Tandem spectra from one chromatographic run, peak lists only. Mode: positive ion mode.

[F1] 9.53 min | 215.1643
95.084 579
98.059 999
99.061 469
103.006 370
114.092 579
115.093 530
134.956 542
148.030 592
151.940 395
154.078 419
160.089 382
183.145 370
191.082 432
211.145 777

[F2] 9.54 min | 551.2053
102.066 682
117.090 133
124.080 545
133.085 954
144.076 230
146.093 286
155.099 107
166.090 105
177.112 401
188.102 100
201.054 327
213.054 103
297.076 999
298.080 171

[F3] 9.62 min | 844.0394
102.066 225
117.090 220
133.085 727
146.094 238
177.113 391
217.154 252
243.134 263
314.207 190
328.223 238
338.208 211
356.217 999
357.222 216
469.301 778
470.302 174

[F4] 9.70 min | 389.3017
95.084 105
97.100 42
104.033 532
107.085 46
109.100 57
121.100 76
136.974 44
252.269 108
264.268 122
282.279 999
283.282 189
310.274 95
328.285 469
329.288 111

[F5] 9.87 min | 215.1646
96.935 221
98.059 467
115.054 999
116.060 214
117.058 227
117.069 344
119.049 234
128.060 636
129.069 493
131.086 357
153.067 311
154.072 311
155.060 214
155.083 285

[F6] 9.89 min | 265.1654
105.070 368
115.053 112
118.920 522
129.070 112
130.047 130
136.930 999
154.940 484
154.964 130
172.951 196
183.089 133
192.954 137
196.977 137
210.965 126
225.096 123

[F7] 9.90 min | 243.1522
95.084 181
98.060 325
103.054 279
105.068 999
112.025 130
118.919 517
120.079 539
136.930 782
154.072 164
154.942 322
165.070 900
166.073 130
228.093 310
240.105 226

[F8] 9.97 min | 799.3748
102.067 156
120.080 999
124.080 156
133.085 378
159.092 577
175.087 162
177.112 192
273.160 195
301.155 513
306.160 392
313.155 316
334.155 475
487.235 199
499.234 180

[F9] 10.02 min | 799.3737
102.066 308
117.089 223
120.080 262
124.080 389
133.085 999
144.077 238
146.093 212
155.099 150
159.093 141
166.090 226
177.113 305
188.104 156
301.154 138
334.155 123

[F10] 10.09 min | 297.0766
95.084 141
97.100 104
107.084 53
109.099 115
240.267 99
252.267 132
254.283 304
255.286 80
264.267 121
265.254 42
270.279 999
271.282 119
282.278 611
283.282 148

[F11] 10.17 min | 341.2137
98.983 52
101.949 52
127.107 47
134.955 71
135.118 48
142.037 47
166.098 42
199.003 44
211.018 44
215.068 57
258.132 52
304.685 78
326.187 123
341.212 999

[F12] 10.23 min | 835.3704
99.079 68
102.066 201
117.090 128
124.080 224
133.085 547
144.077 81
146.093 104
155.098 79
166.090 80
177.112 234
541.241 127
688.309 253
689.313 104
835.374 999

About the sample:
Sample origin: Photorhabdus or Xenorhabdus
Mass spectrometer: impact
Preparation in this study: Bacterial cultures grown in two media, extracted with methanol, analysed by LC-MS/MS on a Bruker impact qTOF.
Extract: methanol
Method: Bruker impact qTOF LC-MS/MS
Material: bacterial culture extract
Data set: PhotoXeno Thai screen
MassIVE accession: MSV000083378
